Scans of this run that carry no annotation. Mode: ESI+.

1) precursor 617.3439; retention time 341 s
m/z: 313.151 202.083 540.004 325.151 315.166 558.012 477.991 314.155 455.989 327.165 393.966 475.994 326.154 415.971 615.326 316.166 492.244 180.101 351.958 203.087 331.956 289.944
norm. int.: 100 66 65 53 38 20 19 17 12 12 12 11 9 9 8 7 6 5 5 4 4 4

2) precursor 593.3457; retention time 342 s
m/z: 180.101 303.170 181.104 304.173 343.166 468.248 344.172 124.075 469.251 345.178
norm. int.: 100 47 12 10 8 7 7 5 2 2

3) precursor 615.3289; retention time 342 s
m/z: 313.152 325.152 202.083 314.156 490.229 315.167 326.153 180.102 203.089 303.166 367.165 281.162 190.087 327.166 146.057
norm. int.: 100 48 43 16 9 9 8 5 4 4 4 4 4 3 3

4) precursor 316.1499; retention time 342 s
m/z: 180.101 204.032 222.043 240.051 124.075 303.172 206.047 242.069 166.087 138.094 120.080 178.050 153.022 246.117
norm. int.: 100 24 20 14 10 9 7 6 6 6 6 5 4 4

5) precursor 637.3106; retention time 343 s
m/z: 335.134 347.134 224.065 336.139 313.151 348.133 387.126 617.291 225.069 618.283 349.134 388.127 512.205 367.154 164.082 635.302
norm. int.: 100 44 29 27 15 14 11 11 9 8 6 6 5 5 5 5

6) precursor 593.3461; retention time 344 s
m/z: 180.101 303.170 181.105 343.165 304.173 344.172 124.075 468.248 469.252 345.176
norm. int.: 100 51 12 10 9 8 7 7 3 2

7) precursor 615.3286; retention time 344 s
m/z: 313.152 325.151 202.084 314.155 326.156 315.166 490.230 367.162 180.102 281.163 146.057 491.232 327.161 190.083 303.168 203.086
norm. int.: 100 53 46 18 12 10 9 6 6 6 6 5 3 3 2 2

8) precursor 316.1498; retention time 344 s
m/z: 180.101 204.031 222.043 124.075 240.053 166.085 181.098 206.047 134.095 242.064 97.070 236.060 261.105
norm. int.: 100 28 27 21 20 9 7 6 6 5 4 4 4

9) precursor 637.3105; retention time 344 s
m/z: 335.133 224.066 347.134 336.139 387.131 313.152 337.156 492.209 617.291 345.146 225.069 348.137 349.150 367.146 350.143 468.232 512.226 210.050 269.133
norm. int.: 100 43 38 25 19 19 14 10 10 7 7 7 6 6 5 5 5 4 4

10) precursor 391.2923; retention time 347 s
m/z: 147.116 355.262 309.258 145.101 107.085 133.101 199.148 105.069 215.178 201.162 119.084 161.130 159.116 327.267 213.162 149.133 131.085 173.133 337.251 185.133 109.101 95.085
norm. int.: 100 98 94 90 81 79 76 74 73 72 63 62 61 61 58 55 46 45 39 38 38 38

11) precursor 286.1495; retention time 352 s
m/z: 201.054 115.054 135.043 143.049 171.043 173.059 159.043 202.057 116.056 151.098 144.052 172.047 174.062 136.046 117.069 77.039 103.053 69.068
norm. int.: 100 98 61 49 36 15 14 11 10 6 5 4 4 3 3 3 2 2

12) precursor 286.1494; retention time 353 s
m/z: 201.054 115.054 143.048 135.043 171.043 159.044 173.058 202.057 116.057 172.047 144.051 151.099 136.047 117.068 145.063 105.032 103.053 112.075 150.090 77.039 155.060
norm. int.: 100 98 62 58 41 13 12 10 9 6 6 4 3 3 3 3 3 3 3 2 2

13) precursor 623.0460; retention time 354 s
m/z: 540.006 477.990 558.015 475.993 455.986 415.974 393.969 413.977 541.011 331.953 457.983 478.978 351.958 289.943
norm. int.: 100 37 34 19 16 15 13 13 11 9 6 6 6 5

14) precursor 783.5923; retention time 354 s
m/z: 357.279 358.282 339.266 373.274 375.289 355.267 391.284 340.270 337.252 356.265 161.132 376.293 221.153 235.174 374.274
norm. int.: 100 24 16 14 11 10 6 5 4 4 3 3 3 2 2

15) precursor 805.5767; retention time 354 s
m/z: 415.282 416.285 413.264 417.285 414.272
norm. int.: 100 27 10 4 3

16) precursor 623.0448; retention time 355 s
m/z: 540.006 477.988 558.018 455.986 393.970 415.973 541.009 475.995 413.979 331.955 351.958 353.952 457.987 287.948
norm. int.: 100 33 26 15 14 14 12 12 8 8 7 5 4 4

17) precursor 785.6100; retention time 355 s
m/z: 357.279 358.281 373.275 355.264 339.268 391.280 375.292 392.287 340.275 374.276 356.271 359.285 376.291 337.252
norm. int.: 100 24 16 12 11 10 7 6 5 4 4 3 2 2

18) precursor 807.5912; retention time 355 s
m/z: 415.280 413.264 416.288 414.269 417.287 300.922 115.082
norm. int.: 100 38 25 17 5 2 2

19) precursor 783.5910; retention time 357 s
m/z: 373.272 391.283 355.262 309.258 392.287 374.277 356.268 357.277 337.251 310.262 338.258 393.288 358.278 375.280 215.178 245.153 339.259 163.146
norm. int.: 100 61 55 33 22 21 15 12 9 6 4 4 3 3 2 2 2 2

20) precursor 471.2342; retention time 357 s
m/z: 435.249 436.254 413.264 80.947 414.267 447.242 429.235 411.229 437.260 167.074 149.098 412.228 447.207 121.100
norm. int.: 100 38 22 15 12 10 10 10 9 5 5 5 5 4

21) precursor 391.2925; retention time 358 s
m/z: 145.100 309.257 199.147 355.262 149.132 201.164 147.116 119.085 215.179 133.101 105.070 310.260 121.100 159.116 213.163 107.085 161.132 227.178 337.250 109.100 157.101 95.084
norm. int.: 100 80 40 36 30 28 27 27 27 24 23 21 21 21 20 20 19 17 17 17 16 16

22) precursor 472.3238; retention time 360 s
m/z: 435.245 436.254 122.102 123.043 413.263
norm. int.: 100 33 30 25 24

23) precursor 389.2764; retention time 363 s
m/z: 147.117 145.101 325.253 133.100 199.148 119.086 107.085 159.116 309.257 213.164 353.245 91.054 105.069 95.085 307.239 171.118 211.148 173.131 335.236 121.101 148.119 131.083
norm. int.: 100 66 47 30 30 29 28 27 26 24 22 21 21 20 20 19 19 18 18 18 18 17

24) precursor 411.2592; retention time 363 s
m/z: 251.086 119.086 355.255
norm. int.: 100 91 75

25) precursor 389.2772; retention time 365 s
m/z: 147.117 145.101 91.054 325.250 199.148 159.118 213.163 133.100 197.132 353.251 307.245 119.085 211.147 183.117 157.099 201.162 148.119 171.116 335.231 107.086 245.148 109.098
norm. int.: 100 50 45 43 39 28 25 20 20 20 19 19 19 16 15 14 14 14 14 13 13 13

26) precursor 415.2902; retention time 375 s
m/z: 357.280 413.233 247.168 121.100 135.117 119.085 229.194 109.101 149.130 201.165 395.226 221.153 161.129 215.181 123.116 396.228 175.147 261.183 105.069 93.069 181.119 79.053
norm. int.: 100 40 27 27 25 24 22 22 20 20 20 20 19 19 18 16 15 14 13 13 12 12

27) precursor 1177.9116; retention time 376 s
m/z: 785.593 357.279 786.597 375.289 358.283 787.600 376.293 767.583 393.299 768.586 788.604 359.285 339.270
norm. int.: 100 74 52 38 19 16 11 10 6 5 3 2 2

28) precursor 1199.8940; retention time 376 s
m/z: 807.575 415.282 808.579 416.285 809.582 433.293 417.288 810.586
norm. int.: 100 86 50 21 13 5 4 2

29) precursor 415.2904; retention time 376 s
m/z: 413.235 357.280 147.117 395.223 135.114 119.084 275.201 107.084 396.227 247.169 109.101 149.133 159.119 95.085 79.053 161.133 93.069 133.100 397.240 121.098 399.220 81.072
norm. int.: 100 84 66 65 54 49 40 40 33 30 29 29 28 28 27 24 22 21 21 21 20 20

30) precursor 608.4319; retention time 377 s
m/z: 357.278 358.280 608.424 403.266 412.271 449.257 431.246 599.413 359.283 432.254 412.766 340.272 339.266 421.276 450.261 599.916 467.265 195.066 605.279 404.267 261.190 137.060
norm. int.: 100 24 11 9 9 8 8 7 6 5 5 5 4 4 4 4 3 2 2 2 2 2

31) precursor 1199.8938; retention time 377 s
m/z: 415.282 807.575 808.578 416.285 809.580 433.292 417.290 810.583
norm. int.: 100 86 47 28 14 7 5 3

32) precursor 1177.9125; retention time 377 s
m/z: 785.592 357.279 786.595 375.289 358.283 787.597 376.292 767.584 393.301 768.586 339.268 788.604 359.285
norm. int.: 100 92 49 45 22 16 14 13 11 4 4 4 3

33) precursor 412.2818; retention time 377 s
m/z: 357.278 358.281 397.309 215.178 161.133 135.117 221.155 163.147 247.177 175.150 339.273 167.108 149.134 275.202 189.163 229.191 133.099 201.162 321.257 163.070 187.149 147.119
norm. int.: 100 24 17 11 11 9 9 7 7 7 6 6 6 6 6 6 5 5 5 5 5 5

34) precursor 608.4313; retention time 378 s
m/z: 357.280 358.282 412.272 431.249 394.270 590.421 412.778 450.258 339.274 411.767 403.768 467.275 413.277 275.204 421.276 321.253 590.926 432.245 394.775 182.124 605.277 161.135
norm. int.: 100 39 15 12 11 11 11 9 9 9 7 7 6 6 6 6 6 6 5 5 4 4

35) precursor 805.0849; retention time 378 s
m/z: 415.282 416.287 433.293 413.268 608.418 608.918 417.287 609.426
norm. int.: 100 19 7 4 4 4 4 2

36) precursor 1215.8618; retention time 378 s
m/z: 823.540 824.549 829.562 825.550 821.524 827.535 822.523 830.552
norm. int.: 100 46 17 13 5 4 3 3

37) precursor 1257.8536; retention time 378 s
m/z: 473.241 475.238 865.535 866.534 474.244 868.538 867.531 476.245 869.538 473.320 830.572 829.552 471.225 474.319 416.298
norm. int.: 100 51 34 25 25 12 12 9 7 6 6 5 5 5 4

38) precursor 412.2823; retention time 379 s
m/z: 357.278 358.280 397.309 355.268 337.251 339.266 159.118 215.177 227.181 243.212 135.115 373.278 235.176 175.152 149.128 119.084 261.188 161.134 221.156 356.263 195.143 121.100
norm. int.: 100 49 31 30 13 12 11 11 11 11 11 10 9 9 8 8 8 8 8 7 7 7

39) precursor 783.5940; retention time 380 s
m/z: 357.279 358.282 355.262 373.274 356.265 339.267 374.277 375.286 337.251 359.286 340.273 215.180
norm. int.: 100 25 25 18 7 6 6 6 5 3 3 2

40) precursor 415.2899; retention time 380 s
m/z: 413.265 397.309 355.263 145.100 147.118 159.117 213.161 119.085 107.084 337.253 161.134 135.117 247.173 185.131 109.100 201.161 211.145 97.100 105.072 81.069 215.177 395.233
norm. int.: 100 26 16 14 12 12 11 11 9 8 8 7 7 7 6 6 6 6 6 6 6 5

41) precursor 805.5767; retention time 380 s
m/z: 413.266 415.281 414.270 416.285 433.293 357.279
norm. int.: 100 46 25 14 3 3

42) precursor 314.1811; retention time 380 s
m/z: 131.048 103.053 141.069 169.064 161.059 138.089 132.052 162.063 142.069 135.042 170.065 152.062 157.018 199.078
norm. int.: 100 45 39 19 17 13 12 6 5 4 4 4 3 3

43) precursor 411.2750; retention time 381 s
m/z: 357.279 358.282 355.264 397.307 337.256 247.171 373.268 338.257 227.179 84.083 149.131 161.132 356.262 147.116 359.282 209.152 339.265 409.330 81.070 245.192 195.097 215.183
norm. int.: 100 52 52 32 27 21 18 17 14 14 13 13 13 12 12 11 10 9 9 9 9 9

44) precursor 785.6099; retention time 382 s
m/z: 357.278 358.283 355.263 373.273 339.269 356.267 375.289 337.254 340.271 359.285 374.278 215.177 221.152 189.163 376.292
norm. int.: 100 34 14 12 8 5 4 3 3 3 3 2 2 2 2

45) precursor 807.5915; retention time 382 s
m/z: 413.265 415.281 414.270 416.286 433.291 414.184 417.287
norm. int.: 100 80 25 25 9 2 2

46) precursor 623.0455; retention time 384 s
m/z: 540.006 477.990 558.015 475.994 393.971 455.988 415.971 413.975 541.010 351.959 478.980 331.954 289.944 269.936 457.981 373.968
norm. int.: 100 42 33 21 20 15 13 12 11 9 6 6 4 4 4 4

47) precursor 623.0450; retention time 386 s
m/z: 540.007 477.989 558.016 393.970 475.993 455.986 413.978 415.975 541.008 331.953 289.946 351.960 457.986 269.937 287.949 478.991 353.958 559.020
norm. int.: 100 31 29 20 18 18 16 13 12 9 9 7 6 6 5 5 5 5

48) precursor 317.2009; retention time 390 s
m/z: 135.043 86.096 136.045 112.075 149.056 98.097 153.059 119.048 194.155
norm. int.: 100 12 11 10 6 4 4 4 4

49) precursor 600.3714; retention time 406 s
m/z: 577.338 578.341 559.335 595.353 560.340 579.342 596.352 545.305 123.078 137.099
norm. int.: 100 25 20 18 15 12 8 6 6 5

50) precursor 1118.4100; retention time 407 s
m/z: 644.013 497.362 645.012 498.365 226.956
norm. int.: 100 20 18 10 4

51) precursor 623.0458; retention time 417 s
m/z: 540.006 477.991 558.015 393.970 475.994 455.989 415.971 541.013 331.952 289.944 413.970 395.964
norm. int.: 100 41 34 19 15 13 12 12 8 7 6 5

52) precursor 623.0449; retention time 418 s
m/z: 540.006 477.989 558.020 475.992 393.970 455.989 415.972 413.980 541.008 331.956 395.966 457.980 289.941 478.989 351.957 494.012 411.983
norm. int.: 100 41 35 20 18 18 15 14 13 9 7 6 6 6 6 5 5

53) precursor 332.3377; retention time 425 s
m/z: 119.085 117.069 91.053 212.237 104.061 103.056 213.240 92.061 120.089
norm. int.: 100 42 22 10 7 7 5 4 4

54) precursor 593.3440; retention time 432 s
m/z: 301.154 180.099 302.158 303.168 181.104 299.142 466.231 467.247 123.040 163.068 291.230 277.230 139.008 349.163
norm. int.: 100 39 21 13 9 9 8 4 3 3 3 3 3 3

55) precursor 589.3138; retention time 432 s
m/z: 301.152 303.170 180.100 299.136 302.159 466.245 181.100 300.147 171.106 151.074 467.250 193.084 164.918
norm. int.: 100 33 31 21 21 9 7 7 5 5 5 4 4

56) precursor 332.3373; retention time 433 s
m/z: 119.085 91.054 120.088 212.236 117.069 103.053 104.061
norm. int.: 100 20 10 10 8 3 2

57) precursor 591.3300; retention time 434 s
m/z: 301.155 180.102 302.156 303.168 466.233 299.141 181.104 467.237 300.143 181.080 304.172 305.212 197.085 259.157 464.223
norm. int.: 100 33 20 19 10 8 5 3 3 2 2 2 2 2 2

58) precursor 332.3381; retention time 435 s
m/z: 119.085 91.054 120.088 117.069 212.235 104.060 332.334
norm. int.: 100 19 11 9 6 3 2

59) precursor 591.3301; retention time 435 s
m/z: 301.155 180.101 299.138 303.169 466.229 302.158 124.074 300.136 181.105 181.082 179.105
norm. int.: 100 46 27 21 19 18 8 6 5 5 4

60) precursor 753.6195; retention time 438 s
m/z: 359.293 360.299 341.283 323.276 195.137 163.148 149.133 209.153 151.112 249.185 177.163 135.115 205.157 263.199 342.288 205.193 277.216 219.174 121.100 324.275 361.299 245.222
norm. int.: 100 32 17 11 8 8 7 7 7 6 5 5 5 4 4 4 4 4 3 3 3 3

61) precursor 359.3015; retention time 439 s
m/z: 135.116 95.085 107.086 149.132 109.101 121.101 93.068 81.069 163.148 105.069 147.115 119.085 123.117 161.132 133.100 177.127 79.054 187.150 83.084 189.165 167.109 91.054
norm. int.: 100 93 92 76 75 68 53 43 38 32 23 23 22 21 19 19 19 17 14 14 14 13

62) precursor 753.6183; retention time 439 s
m/z: 359.294 360.297 341.284 323.271 195.137 149.132 249.183 177.163 263.199 163.149 342.290 209.153 245.225 191.180 135.115 361.300 235.168 223.169 181.122 205.194 277.216 109.101
norm. int.: 100 30 20 11 9 9 9 8 8 7 7 6 5 4 4 4 4 4 4 4 4 4

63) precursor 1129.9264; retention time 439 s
m/z: 359.294 360.297 341.284 753.601 754.613 735.594 361.301 717.579 736.598 699.571 249.183
norm. int.: 100 29 11 8 6 6 4 3 3 2 2

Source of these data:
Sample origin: Homo sapiens
Mass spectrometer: maXis
Clinical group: healthy
Material: feces
Dataset: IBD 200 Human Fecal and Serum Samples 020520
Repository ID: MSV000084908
